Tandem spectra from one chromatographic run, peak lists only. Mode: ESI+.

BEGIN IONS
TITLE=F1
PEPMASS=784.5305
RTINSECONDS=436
115.0699 181
122.0953 999
123.0954 166
124.0883 400
158.9597 156
175.9590 145
226.9518 163
246.0665 145
288.1795 159
327.0770 135
371.3261 135
411.1865 142
439.2127 209
444.8635 174
452.2868 152
452.3969 142
485.2786 188
495.2516 170
497.2561 149
504.8205 177
522.6529 135
549.3495 142
551.3152 276
607.3927 234
649.4690 135
685.4326 191
686.4178 205
686.4314 227
END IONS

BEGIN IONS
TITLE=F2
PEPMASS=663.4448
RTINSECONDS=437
102.9127 77
187.8903 77
251.0446 280
280.9243 89
307.1038 107
327.0194 81
327.0770 360
328.0794 194
363.1609 83
383.1392 726
384.1409 118
385.1534 86
435.1148 81
439.2010 862
440.2004 201
441.2068 75
495.2669 999
496.2651 743
497.2674 135
551.3279 946
552.3262 377
553.3115 75
607.3903 153
608.3996 134
615.4526 92
661.0342 75
661.4491 281
663.4540 78
END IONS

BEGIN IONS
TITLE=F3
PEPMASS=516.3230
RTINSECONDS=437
54.0289 306
73.9031 375
115.0549 266
147.1142 271
159.0856 248
175.1105 485
176.1095 300
202.1226 572
203.1110 266
206.1107 254
220.1374 300
230.1089 271
231.1207 312
247.9183 289
248.1268 618
249.1351 266
255.1722 312
344.1788 404
345.1900 439
356.2032 358
361.2282 248
364.8232 294
404.2027 312
406.2092 254
456.3109 878
457.3103 266
458.3260 283
516.3200 999
END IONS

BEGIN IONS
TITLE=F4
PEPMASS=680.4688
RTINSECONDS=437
129.0653 122
139.0700 133
178.1146 131
252.0512 131
257.9490 119
277.1540 129
299.1998 133
327.0761 171
351.2172 124
363.1676 119
383.1428 674
383.1838 140
384.1530 274
420.3299 122
439.2021 999
440.2028 515
495.2635 819
496.2688 255
551.3254 959
552.3205 358
606.8196 124
607.3839 328
608.3915 360
609.3970 211
663.4156 126
663.4532 175
665.4848 138
680.4610 140
END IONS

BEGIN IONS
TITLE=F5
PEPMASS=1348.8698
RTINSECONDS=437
685.4335 999
686.4379 474
687.4358 145
688.4427 55
END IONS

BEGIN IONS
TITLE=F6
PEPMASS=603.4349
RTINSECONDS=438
50.0326 215
88.9935 191
97.0307 171
107.0852 175
121.0578 175
147.0780 199
150.0887 207
184.8958 203
196.1334 171
201.1251 207
224.1451 175
229.1212 183
246.1414 203
247.1374 235
274.1516 589
289.1501 175
293.1916 219
312.9568 183
370.8737 199
374.1736 219
438.2429 179
491.2952 231
529.3036 227
542.3402 255
545.3449 187
562.3901 199
601.0381 203
603.4360 999
END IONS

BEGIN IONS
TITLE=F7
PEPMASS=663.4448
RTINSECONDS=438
148.1274 37
251.0448 140
265.9278 38
307.1063 76
308.1105 46
327.0770 570
328.0864 52
329.0869 49
363.1662 40
364.1749 44
383.1403 768
384.1458 219
385.1471 56
439.2014 999
440.2075 343
441.2014 90
495.2641 871
496.2671 268
497.2773 79
551.3262 290
551.4039 54
552.3295 221
553.3220 39
607.3833 112
608.3972 58
615.4399 40
661.4495 258
663.4349 66
END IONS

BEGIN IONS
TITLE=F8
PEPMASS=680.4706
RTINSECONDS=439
250.7467 118
251.0492 114
327.0647 168
327.0712 183
332.8907 114
351.8926 110
363.1779 205
383.1399 614
384.1514 217
413.2595 127
439.1999 900
440.2011 194
441.2118 168
495.2603 844
496.2676 467
497.2544 125
551.3309 999
552.3326 323
597.8900 112
607.3896 362
608.3964 280
616.1017 110
663.4472 230
664.4594 125
677.4338 136
678.4221 183
678.9675 110
680.4639 200
END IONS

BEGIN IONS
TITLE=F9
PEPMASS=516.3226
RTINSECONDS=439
83.9687 828
123.1184 642
136.0795 556
143.0102 971
152.1538 542
153.1300 542
158.0080 785
161.0296 642
163.1454 571
176.1147 599
185.0934 585
202.1184 728
222.1263 599
243.1338 656
248.1209 999
266.1527 656
301.2240 628
304.8030 628
327.1561 585
330.9362 713
351.2060 556
366.2273 628
367.7906 556
385.1914 556
400.4054 599
433.3234 614
463.2435 671
513.4115 785
END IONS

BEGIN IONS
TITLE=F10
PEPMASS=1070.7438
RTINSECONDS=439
64.0300 129
139.8574 113
150.0838 108
192.1373 102
206.1551 106
220.1875 131
221.1766 246
228.8086 133
236.1632 192
250.1875 179
266.1714 104
358.3144 170
405.2542 108
406.2868 165
407.2849 170
408.3084 113
409.1750 99
426.1689 127
537.3765 108
539.3746 199
608.4368 97
641.0128 104
648.9364 145
663.4485 140
685.4357 999
686.4420 560
687.4326 203
1010.6931 106
END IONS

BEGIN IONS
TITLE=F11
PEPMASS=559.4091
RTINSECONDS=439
119.0884 192
133.0343 212
147.1117 177
175.9220 153
182.8904 157
200.0383 162
207.1006 172
210.0786 256
224.1003 226
285.0928 172
301.2117 635
302.2242 226
316.2328 182
330.0569 207
337.4199 157
353.1819 177
367.1458 167
406.2693 177
418.2472 167
473.2050 162
474.3488 172
498.6991 167
517.3063 359
518.3390 157
519.3137 157
556.3739 157
557.5059 187
559.4072 999
END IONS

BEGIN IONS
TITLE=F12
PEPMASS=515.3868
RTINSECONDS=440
103.0763 131
109.0998 166
122.0981 166
123.1119 141
125.0941 131
143.0172 155
147.1239 120
171.1138 162
175.1047 141
177.0882 148
179.1016 152
212.1349 127
219.2082 124
237.1539 173
253.8578 162
257.2502 254
259.2518 141
262.0796 173
263.0536 148
317.3205 159
360.7859 124
412.3823 244
420.2689 162
456.2960 138
462.6743 120
479.2689 166
511.4429 127
515.3911 999
END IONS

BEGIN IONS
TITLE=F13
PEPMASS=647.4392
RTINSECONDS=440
122.0123 137
154.9606 131
158.9979 154
184.8892 134
191.0282 128
196.0694 137
212.0682 165
228.0988 131
236.1588 151
264.1264 137
276.1477 134
327.1852 125
331.3493 134
347.1634 134
365.8848 125
405.1751 134
423.2119 128
432.2414 137
454.9832 151
477.3188 128
535.3273 299
536.3225 125
538.3401 148
565.5667 157
634.8328 125
637.5336 128
645.4866 134
647.4470 999
END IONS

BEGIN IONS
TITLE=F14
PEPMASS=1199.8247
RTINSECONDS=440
260.7666 31
498.4239 38
507.0457 33
534.1965 33
536.3838 43
537.3926 999
537.4907 31
538.3969 234
539.3913 75
540.3940 42
560.6877 30
685.4303 395
686.4383 244
687.4358 57
1197.7651 48
END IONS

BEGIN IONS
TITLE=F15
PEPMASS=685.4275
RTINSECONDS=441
495.2637 7
609.3895 6
683.4653 5
685.4358 999
END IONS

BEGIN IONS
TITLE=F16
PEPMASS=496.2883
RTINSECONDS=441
121.1039 802
184.8878 678
196.1169 607
205.0066 517
220.0697 999
225.0580 785
236.1405 446
250.0510 802
252.1294 624
257.2497 410
260.9146 714
299.7305 999
304.1990 785
309.9679 607
339.6903 642
377.8868 446
381.2604 535
419.2455 767
419.9753 464
421.2388 553
454.1814 714
458.2924 535
467.4689 999
474.3103 607
476.1630 678
493.3006 624
494.3533 928
END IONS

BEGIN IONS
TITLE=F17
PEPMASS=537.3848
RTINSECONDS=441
133.0780 127
145.0599 160
190.0794 182
204.1326 185
213.9012 134
214.9825 142
245.1091 138
269.7882 174
280.1078 164
280.1444 160
299.1588 134
302.1440 160
309.1134 214
314.1201 124
317.1222 156
356.0834 153
378.2119 174
415.2734 138
488.3575 167
496.0940 138
496.2941 999
497.3016 298
499.3132 134
526.5374 145
534.3439 203
534.5050 160
534.8456 214
535.8679 185
END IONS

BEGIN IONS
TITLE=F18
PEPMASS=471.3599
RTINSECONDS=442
107.0854 116
121.0864 136
134.0741 69
136.0750 109
173.0751 99
174.0397 104
200.0695 89
201.1153 101
239.1535 72
250.0655 249
251.0749 128
298.1681 99
306.1212 212
307.1233 86
312.8374 121
319.2097 86
331.1647 104
334.1596 109
356.2073 74
361.2437 113
362.1860 247
363.1897 109
407.4099 89
419.2333 84
427.3247 86
467.0946 79
469.4894 67
471.3652 999
END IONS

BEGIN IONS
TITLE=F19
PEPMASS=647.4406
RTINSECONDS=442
101.0641 297
122.0959 242
158.9628 200
173.0879 181
211.0622 283
213.0753 270
240.9452 311
251.2547 177
292.1534 195
297.2032 237
323.2085 260
325.1508 223
326.7246 214
327.0521 205
367.1348 200
385.2582 242
407.1970 190
424.2076 209
425.2125 237
428.7701 205
503.3329 256
521.8256 177
535.3284 330
536.3229 325
551.9094 205
604.4397 181
644.4426 200
647.4473 999
END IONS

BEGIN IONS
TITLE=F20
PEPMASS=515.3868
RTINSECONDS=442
109.0967 683
113.0612 366
123.0788 866
143.0151 533
143.0675 716
151.0193 733
163.9066 600
187.1164 816
202.8692 583
224.8909 633
237.0957 633
238.1481 566
238.1819 633
277.2868 866
278.7603 450
291.8711 516
293.1442 733
303.1516 716
324.0212 533
354.2679 500
372.2898 999
387.7939 699
429.3192 533
473.3091 416
473.3190 683
512.4925 400
513.2407 800
513.4977 550
END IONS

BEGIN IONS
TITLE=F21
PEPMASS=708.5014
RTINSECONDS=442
139.1711 238
174.8731 185
212.1263 206
250.1737 238
279.9979 197
321.7466 201
383.1459 226
385.1371 230
395.1817 247
439.2097 341
440.1935 308
442.2189 189
461.3012 226
471.8254 193
489.3169 185
495.2632 999
496.2682 358
497.8156 193
508.4273 201
551.3257 489
552.3247 341
554.3623 193
607.3886 444
608.3903 189
609.3989 197
679.9280 238
705.4885 238
706.9241 280
END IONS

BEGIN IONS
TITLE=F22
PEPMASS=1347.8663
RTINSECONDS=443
685.4344 999
686.4382 562
687.4445 157
END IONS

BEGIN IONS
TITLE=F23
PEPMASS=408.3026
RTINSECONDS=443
94.0272 141
108.0432 434
117.0211 163
118.0547 315
123.0589 467
125.1075 434
136.0773 999
149.1346 640
150.0894 380
151.0969 402
164.1105 521
178.1228 423
183.0171 282
222.1948 402
228.1410 586
250.1778 739
251.1506 434
251.1853 206
256.2036 369
266.1614 543
268.8540 152
276.7171 434
288.1224 315
296.2432 163
296.6921 130
314.0990 423
325.0898 239
393.2572 315
END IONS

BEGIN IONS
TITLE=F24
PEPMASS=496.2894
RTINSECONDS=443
107.9666 182
108.0825 302
177.1175 260
184.1120 198
184.8879 172
184.9068 177
189.0107 260
217.1358 161
244.1317 161
252.8663 203
254.8928 94
306.1914 140
306.7594 156
318.7973 161
334.2252 219
336.8137 234
339.1115 229
352.1283 198
359.2792 135
361.2626 229
376.2057 146
387.7979 177
435.2318 156
493.2520 146
494.3312 146
494.4463 166
494.5658 177
496.2947 999
END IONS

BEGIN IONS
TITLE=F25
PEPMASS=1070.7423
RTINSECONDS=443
122.0586 39
136.0773 40
137.0806 85
150.0863 45
164.0723 41
164.1070 60
186.9395 53
200.9799 44
206.1572 57
221.1738 193
222.1823 56
236.1671 72
250.1756 206
251.1774 45
251.2042 44
268.1691 39
405.2114 42
407.1569 47
413.4098 42
495.2610 54
529.6431 44
606.7467 43
607.4283 44
685.2477 43
685.4376 999
686.4377 580
687.4438 140
688.4444 63
END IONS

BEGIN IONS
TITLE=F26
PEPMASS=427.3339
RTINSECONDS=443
97.1013 249
107.9563 292
128.0701 210
138.8238 93
176.1044 166
181.8289 68
184.8906 141
207.8806 141
217.7580 190
217.8432 107
218.1194 127
219.2084 127
240.2321 239
264.0360 156
303.1689 136
311.2833 239
312.2814 190
321.1721 190
354.8676 161
360.6878 224
361.1718 146
370.8358 219
376.8004 210
377.6586 73
385.2426 136
385.4106 93
425.2864 171
427.3337 999
END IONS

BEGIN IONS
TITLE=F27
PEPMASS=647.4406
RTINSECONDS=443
136.1029 239
139.0701 211
182.8906 244
184.8851 220
195.0591 202
223.0917 160
227.2010 206
288.1325 211
330.8859 160
341.1855 211
344.2622 188
410.1101 160
429.3514 206
438.7851 197
462.3235 192
464.8433 178
509.4152 202
535.3134 314
545.3781 164
586.4169 169
592.3950 192
603.4077 164
604.7578 188
605.4775 197
627.8916 202
632.6886 174
645.3911 174
647.4437 999
END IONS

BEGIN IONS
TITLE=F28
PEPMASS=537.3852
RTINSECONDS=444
193.1704 193
195.7822 92
226.1608 319
294.1532 336
320.8007 437
332.8542 227
340.3141 252
351.7841 243
359.1880 344
363.0991 353
367.6797 336
381.7924 193
388.2127 411
398.1700 109
408.7803 353
411.3396 176
424.3175 168
432.2507 302
469.3376 336
473.9757 168
476.8443 101
497.2953 134
530.5311 118
531.3475 243
533.5704 218
534.8216 395
535.3119 378
537.3857 999
END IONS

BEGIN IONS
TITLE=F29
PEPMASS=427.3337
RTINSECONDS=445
102.0944 299
118.9819 393
135.0829 448
145.1052 401
153.0265 268
158.9650 417
170.0426 370
177.0403 236
184.9552 330
197.1883 236
205.1516 283
250.1324 283
252.1005 299
294.3478 260
311.1599 260
316.2078 322
319.3621 150
327.1415 315
335.0219 150
387.2055 212
387.2565 275
387.2917 283
424.3626 275
424.3995 370
427.3345 999
END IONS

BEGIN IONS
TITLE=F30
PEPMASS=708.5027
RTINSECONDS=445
51.9498 240
207.8918 272
239.9911 272
326.6881 331
327.1163 331
379.2338 267
383.1389 235
419.2326 230
435.2477 230
439.1977 657
440.1875 454
494.2418 289
495.2614 849
496.2751 823
537.3655 267
551.3258 780
552.3246 235
607.3953 999
608.3812 294
647.4817 294
663.4573 294
670.4831 246
687.4722 599
693.3828 267
705.4495 427
705.7908 256
706.4601 256
706.5225 267
END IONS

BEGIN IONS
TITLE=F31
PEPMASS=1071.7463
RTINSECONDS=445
136.8187 171
173.1190 149
223.1537 156
256.2892 152
267.1787 156
285.8157 145
301.1410 149
314.1125 145
321.1929 160
328.8068 149
362.1326 156
377.9287 197
409.3116 152
411.3033 230
454.1721 178
468.6566 152
562.6776 149
631.4365 182
658.9271 167
663.4545 230
685.4234 999
686.4341 446
687.4490 182
688.4440 167
724.5424 178
726.3221 149
836.4765 149
1069.1654 149
END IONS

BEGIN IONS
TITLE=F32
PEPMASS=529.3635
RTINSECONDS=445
143.0220 126
157.0835 102
158.9550 74
158.9901 116
173.0274 31
184.8839 104
228.0023 76
242.8486 116
251.1533 107
292.2924 152
299.8850 81
302.1642 64
309.2144 52
314.1478 81
332.2045 85
335.2733 62
336.0209 31
348.7855 69
368.1684 90
369.2309 76
385.2341 135
390.2979 83
399.0482 57
429.2682 66
436.0786 90
481.7901 128
526.3675 64
529.3690 999
END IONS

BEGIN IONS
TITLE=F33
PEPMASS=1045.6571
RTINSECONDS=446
206.2562 35
240.0649 49
249.9151 37
293.3071 35
328.1825 40
338.3297 39
350.7394 52
350.9109 37
365.7052 35
368.9973 44
382.2940 41
383.2213 999
383.3085 141
383.3922 35
384.2249 278
384.3173 61
385.1223 44
385.2158 148
486.7874 42
553.8644 52
607.3998 61
661.8677 34
685.4301 638
686.4342 208
687.1438 36
687.4364 106
688.4540 36
689.5302 44
END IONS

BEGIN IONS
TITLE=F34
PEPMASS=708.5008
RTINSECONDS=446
102.0944 194
115.8396 151
226.0948 155
279.9373 155
307.1143 158
327.0765 161
338.1584 164
345.7697 174
369.2153 151
383.1387 450
411.4362 164
439.2018 572
440.2007 306
443.1056 148
486.8137 197
495.2607 999
496.2546 243
497.2771 145
534.9824 164
550.9313 145
551.3289 542
552.3149 467
552.3701 148
607.3821 296
609.3983 141
670.4672 217
687.4703 220
706.5012 191
END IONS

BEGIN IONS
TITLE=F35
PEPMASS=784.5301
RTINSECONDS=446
66.0686 80
74.1016 55
75.0590 65
107.0730 63
120.0829 62
122.0961 999
123.0942 298
124.0877 171
131.0033 75
227.9451 66
319.2089 59
339.9358 55
383.1362 100
439.2080 96
447.7094 63
452.3013 80
454.7870 74
495.2681 150
496.2736 55
513.2981 55
551.3387 93
552.3431 71
608.3922 55
663.5027 60
685.4312 121
686.4432 84
700.9868 59
705.9754 75
END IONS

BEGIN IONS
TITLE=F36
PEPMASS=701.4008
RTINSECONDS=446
174.0157 200
184.8766 184
272.3205 171
302.1951 236
362.8751 139
362.9888 159
383.2987 151
385.1870 184
385.2260 159
388.2321 155
428.8515 130
430.2540 208
481.3442 171
498.1030 188
512.2975 184
529.7700 175
538.3945 135
544.4335 130
555.2236 139
579.3661 220
634.4204 139
647.4053 163
676.4484 188
682.4094 196
697.4027 155
698.4753 143
699.3751 126
699.4676 999
END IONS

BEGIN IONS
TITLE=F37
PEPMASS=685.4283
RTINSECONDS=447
496.2729 5
497.2625 8
685.4351 999
END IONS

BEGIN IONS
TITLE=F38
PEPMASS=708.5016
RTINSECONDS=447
144.0523 166
184.8837 166
263.1246 173
317.1219 198
327.0682 339
349.8311 220
378.7654 180
383.1402 462
439.2026 599
440.2054 299
441.2176 202
446.9272 170
467.3051 180
488.3352 191
495.2659 999
496.2713 552
497.2869 213
551.3195 642
552.3355 714
563.3913 216
607.3840 285
608.3838 242
609.4080 213
655.4377 166
664.4419 263
665.4542 166
705.4816 245
706.4606 328
END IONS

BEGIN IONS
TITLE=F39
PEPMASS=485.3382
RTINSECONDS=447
145.0957 111
157.1810 98
184.8937 106
198.1287 124
203.9591 87
212.1290 114
224.8310 74
244.7912 90
255.2041 137
284.8846 156
321.2325 79
331.1573 114
376.4641 111
427.2010 124
434.9201 127
440.8343 95
443.4123 53
457.3636 137
457.5297 32
468.4460 92
469.4977 95
478.2453 103
479.5869 63
483.2421 92
483.2771 198
485.3406 999
END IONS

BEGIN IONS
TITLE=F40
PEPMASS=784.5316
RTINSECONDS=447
106.0652 135
108.0783 60
122.0970 999
123.0976 108
124.0898 61
161.1231 57
277.1375 63
301.2656 60
326.8971 61
345.2820 61
433.2076 73
440.2203 59
452.3004 64
454.7199 61
495.2647 102
496.2604 94
521.5024 55
544.4530 73
551.3187 78
552.3232 59
560.3342 60
594.6145 71
606.8099 59
607.3895 68
608.4071 77
685.4176 55
685.7474 56
781.5046 59
END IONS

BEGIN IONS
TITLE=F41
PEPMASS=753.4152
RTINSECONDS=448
94.0621 149
128.0363 168
129.9850 141
159.0731 214
182.1268 191
260.1241 179
263.0987 164
292.1089 164
309.2742 145
346.8296 187
358.8188 156
439.2268 183
475.2424 153
479.2426 164
495.2631 153
510.5025 195
524.8303 160
529.3816 145
580.3304 153
670.3549 168
685.4346 999
686.4332 397
687.4263 214
721.6208 164
750.5090 465
750.5690 187
751.4526 240
751.5726 149
END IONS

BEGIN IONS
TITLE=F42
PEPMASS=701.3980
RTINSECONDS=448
123.1184 400
184.8823 422
195.1007 388
210.0066 344
216.9215 544
236.1618 377
237.0986 510
274.2425 466
292.1157 311
323.1975 366
382.7306 333
386.6970 533
421.2527 444
422.7614 400
439.1893 466
537.4167 355
546.3123 444
554.3432 377
560.8950 466
567.4473 333
611.8754 377
619.4214 355
621.3984 333
655.3817 444
683.4248 510
692.2361 533
699.4774 999
701.4045 788
END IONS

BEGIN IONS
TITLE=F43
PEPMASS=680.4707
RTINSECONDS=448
117.0663 35
251.0458 62
307.1099 77
308.1088 34
327.0758 98
328.0810 48
363.1673 48
383.1416 386
384.1398 110
385.1470 30
439.2029 696
440.2104 195
441.2003 62
495.2638 999
496.2643 341
497.2712 91
551.3247 395
552.3307 142
553.3295 42
607.3895 260
608.3909 45
609.3903 35
663.4510 103
664.4559 67
680.4611 60
END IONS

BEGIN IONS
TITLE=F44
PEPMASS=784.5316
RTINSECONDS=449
53.9017 113
69.9686 130
106.0736 115
107.0762 142
119.0950 107
122.0973 999
123.0892 216
124.0882 176
141.1268 87
306.8935 85
327.0882 81
369.2775 96
380.2313 100
383.1438 92
439.2008 117
455.7607 89
495.2654 228
541.6381 85
551.3066 253
552.3452 155
607.3849 139
608.3951 83
614.4042 81
614.8878 92
647.4272 92
685.4277 159
686.4351 148
781.4442 98
END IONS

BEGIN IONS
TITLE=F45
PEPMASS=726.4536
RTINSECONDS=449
685.4357 999
686.4386 460
687.4411 137
END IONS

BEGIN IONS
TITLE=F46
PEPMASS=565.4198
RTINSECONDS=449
91.0519 85
103.0037 135
175.1390 104
184.8987 126
207.0665 94
232.9795 135
283.9886 113
287.1401 126
289.1538 94
322.8723 97
340.1533 107
366.7269 82
369.2071 151
391.3098 138
397.2181 126
414.2682 79
426.9381 110
481.3586 85
525.2869 116
525.4009 119
526.2817 101
549.3221 113
551.4982 110
562.4001 132
563.2548 88
563.3777 559
563.4395 148
565.4216 999
END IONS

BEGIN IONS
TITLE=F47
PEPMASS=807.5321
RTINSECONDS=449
144.0811 247
147.0974 317
148.1068 241
183.1437 317
184.8933 235
199.0938 288
261.9348 253
280.8045 235
283.1139 241
381.2994 241
418.0890 259
507.2971 253
515.1725 223
521.2666 223
607.2184 247
608.2460 276
611.2607 223
638.3133 276
644.4882 335
664.3329 505
665.3085 229
685.4521 505
719.3723 229
747.4416 253
758.0203 229
767.4033 241
770.3598 223
807.5408 999
END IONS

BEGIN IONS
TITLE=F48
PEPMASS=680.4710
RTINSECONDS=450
251.0470 66
307.1140 52
327.0784 111
383.1383 344
384.1419 137
439.2025 573
440.2050 224
440.2581 35
495.2654 999
496.2682 223
497.2750 60
551.3262 296
552.3289 128
553.3326 35
607.3885 217
608.3910 168
609.4041 45
663.4470 64
677.4340 33
678.9463 35
END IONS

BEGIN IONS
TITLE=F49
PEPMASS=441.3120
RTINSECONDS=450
104.9418 299
134.9143 339
135.9590 241
163.0948 253
191.1511 304
220.9830 270
229.1854 224
259.0341 258
262.0546 264
263.0473 276
266.0255 253
269.2230 253
278.0844 321
288.2137 235
291.0793 287
293.8671 247
342.0059 224
344.6538 281
352.6781 999
353.1779 436
353.6833 310
354.1744 264
354.6796 304
362.0916 235
372.1631 230
399.4029 253
403.2117 270
421.2408 258
END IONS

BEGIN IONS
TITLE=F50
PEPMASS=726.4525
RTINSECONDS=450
685.4355 999
686.4370 494
687.4399 113
END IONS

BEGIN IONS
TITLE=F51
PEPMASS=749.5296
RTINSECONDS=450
131.0903 279
185.1315 210
189.0244 301
197.0071 344
205.0829 317
205.0983 279
223.0887 215
239.1567 279
261.0786 274
269.0956 274
312.1443 311
346.7743 226
350.2559 204
408.9259 231
461.1731 210
476.2065 226
576.3743 220
607.4066 236
635.3950 263
648.4202 215
685.4333 714
688.5498 210
690.4783 274
691.3887 242
693.3998 247
746.7411 285
747.5107 354
749.5355 999
END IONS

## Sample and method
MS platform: maXis
Run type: standard
Dose: 10 µM
Extract: methanol
Study: NIH Pharmacologically Active Library
Repository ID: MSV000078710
